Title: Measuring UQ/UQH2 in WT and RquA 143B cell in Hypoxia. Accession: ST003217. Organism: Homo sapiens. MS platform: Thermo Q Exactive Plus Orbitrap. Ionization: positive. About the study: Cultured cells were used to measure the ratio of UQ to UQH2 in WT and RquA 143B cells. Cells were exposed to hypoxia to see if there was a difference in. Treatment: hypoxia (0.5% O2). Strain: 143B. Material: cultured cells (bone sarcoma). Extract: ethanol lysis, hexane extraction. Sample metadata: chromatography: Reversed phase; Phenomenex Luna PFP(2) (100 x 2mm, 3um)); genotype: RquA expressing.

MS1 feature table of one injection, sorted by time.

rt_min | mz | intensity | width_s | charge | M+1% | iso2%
9.71 | 858.595 | 5.2e4 | 1 | - | - | -
9.71 | 738.533 | 8.3e4 | 1 | - | - | -
9.71 | 876.677 | 1.6e5 | 1 | 1 | 57 | -
9.71 | 854.695 | 1.6e5 | 1 | - | - | -
9.71 | 608.514 | 1.4e5 | 2 | - | - | -
9.71 | 918.701 | 1.4e5 | 2 | - | - | -
9.71 | 748.252 | 1.1e5 | 3 | - | - | -
9.71 | 889.682 | 9.8e4 | 1 | - | - | -
9.71 | 891.697 | 8.3e4 | 2 | - | - | -
9.71 | 831.690 | 8.1e4 | 1 | - | - | -
9.71 | 760.468 | 5.3e4 | 2 | - | - | -
9.71 | 639.575 | 5.1e4 | 2 | - | - | -
9.72 | 920.710 | 1.6e5 | 2 | 1 | 64 | -
9.72 | 865.655 | 1.6e5 | 2 | - | - | -
9.72 | 710.513 | 1.5e5 | 1 | 1 | 59 | -
9.72 | 623.504 | 1.5e5 | 2 | - | - | -
9.72 | 946.725 | 1.0e5 | 1 | - | - | -
9.72 | 698.512 | 8.4e4 | 3 | 1 | 50 | -
9.72 | 737.539 | 8.3e4 | 1 | - | - | -
9.72 | 714.535 | 1.6e5 | 5 | - | - | -
9.72 | 814.050 | 1.3e5 | 1 | - | - | -
9.72 | 878.692 | 1.3e5 | 2 | 1 | 53 | 61
9.72 | 890.677 | 1.1e5 | 4 | - | - | -
9.72 | 888.658 | 1.1e5 | 1 | - | - | -
9.72 | 830.674 | 1.1e5 | 1 | - | - | -
9.72 | 778.016 | 1.0e5 | 1 | - | - | -
9.72 | 746.241 | 5.0e4 | 1 | - | - | -
9.72 | 738.520 | 1.4e5 | 1 | - | - | -
9.72 | 854.707 | 1.3e5 | 1 | - | - | -
9.72 | 873.701 | 7.6e4 | 2 | - | - | -
9.72 | 771.020 | 7.4e4 | 1 | - | - | -
9.72 | 812.067 | 1.4e5 | 1 | - | - | -
9.72 | 867.669 | 1.4e5 | 3 | - | - | -
9.72 | 791.026 | 1.4e5 | 1 | - | - | -
9.72 | 823.087 | 1.2e5 | 1 | - | - | -
9.72 | 766.250 | 8.8e4 | 1 | - | - | -
9.72 | 664.488 | 8.2e4 | 1 | - | - | -
9.72 | 747.313 | 5.3e4 | 1 | - | - | -
9.72 | 813.055 | 1.5e5 | 2 | - | - | -
9.72 | 830.091 | 1.1e5 | 1 | - | - | -
9.72 | 929.545 | 9.8e4 | 1 | - | - | -
9.72 | 798.460 | 9.3e4 | 1 | - | - | -
9.72 | 825.068 | 9.0e4 | 1 | - | - | -
9.72 | 624.506 | 6.9e4 | 2 | - | - | -
9.73 | 818.051 | 1.6e5 | 1 | - | - | -
9.73 | 815.073 | 1.6e5 | 2 | - | - | -
9.73 | 899.537 | 1.3e5 | 1 | - | - | -
9.73 | 822.093 | 1.2e5 | 1 | - | - | -
9.73 | 821.471 | 1.1e5 | 1 | - | - | -
9.73 | 831.076 | 1.0e5 | 1 | - | - | -
9.73 | 913.530 | 9.3e4 | 1 | - | - | -
9.73 | 655.569 | 7.0e4 | 3 | - | - | -
9.73 | 636.461 | 4.3e4 | 1 | - | - | -
9.73 | 875.525 | 1.7e5 | 1 | - | - | -
9.73 | 871.514 | 1.5e5 | 2 | - | - | -
9.73 | 892.532 | 1.5e5 | 2 | - | - | -
9.73 | 827.682 | 1.3e5 | 1 | - | - | -
9.73 | 827.066 | 1.2e5 | 2 | - | - | -
9.73 | 835.472 | 1.2e5 | 2 | - | - | -
9.73 | 747.033 | 9.8e4 | 1 | - | - | -
9.73 | 830.679 | 9.6e4 | 4 | - | - | -
9.73 | 746.060 | 4.7e4 | 1 | - | - | -
9.73 | 814.068 | 1.6e5 | 1 | - | - | -
9.73 | 833.073 | 1.3e5 | 2 | 1 | 76 | -
9.73 | 737.549 | 9.3e4 | 2 | - | - | -
9.73 | 746.231 | 4.9e4 | 1 | - | - | -
9.73 | 616.639 | 3.9e4 | 1 | - | - | -
9.73 | 852.518 | 1.7e5 | 1 | - | - | -
9.73 | 760.039 | 1.6e5 | 2 | - | - | -
9.73 | 886.503 | 1.5e5 | 1 | - | - | -
9.73 | 770.038 | 1.2e5 | 3 | - | - | -
9.73 | 697.899 | 1.2e5 | 1 | 2 | 96 | -
9.73 | 753.043 | 1.1e5 | 1 | - | - | -
9.73 | 859.479 | 9.0e4 | 1 | - | - | -
9.73 | 740.034 | 5.9e4 | 1 | - | - | -
9.73 | 877.528 | 1.7e5 | 1 | - | - | -
9.73 | 898.528 | 1.2e5 | 2 | - | - | -
9.73 | 771.010 | 1.2e5 | 1 | - | - | -
9.73 | 863.015 | 9.9e4 | 1 | - | - | -
9.73 | 699.404 | 5.8e4 | 2 | - | - | -
9.74 | 779.034 | 1.4e5 | 2 | - | - | -
9.74 | 764.023 | 1.3e5 | 3 | - | - | -
9.74 | 831.480 | 1.2e5 | 2 | - | - | -
9.74 | 892.692 | 1.2e5 | 2 | - | - | -
9.74 | 854.513 | 1.1e5 | 1 | - | - | -
9.74 | 848.002 | 8.9e4 | 1 | - | - | -
9.74 | 751.018 | 4.5e4 | 1 | - | - | -
9.74 | 870.511 | 1.8e5 | 2 | - | - | -
9.74 | 866.511 | 1.1e5 | 1 | 1 | 88 | -
9.74 | 748.038 | 1.1e5 | 2 | - | - | -
9.74 | 842.998 | 1.1e5 | 2 | - | - | -
9.74 | 882.505 | 1.0e5 | 1 | - | - | -
9.74 | 914.520 | 9.6e4 | 1 | - | - | -
9.74 | 857.007 | 9.2e4 | 2 | - | - | -
9.74 | 664.498 | 7.5e4 | 2 | - | - | -
9.74 | 868.020 | 7.4e4 | 1 | 2 | 163 | -
9.74 | 877.539 | 1.7e5 | 2 | - | - | -
9.74 | 874.504 | 1.4e5 | 3 | - | - | -
9.74 | 823.099 | 1.4e5 | 1 | - | - | -
9.74 | 872.528 | 1.4e5 | 1 | - | - | -
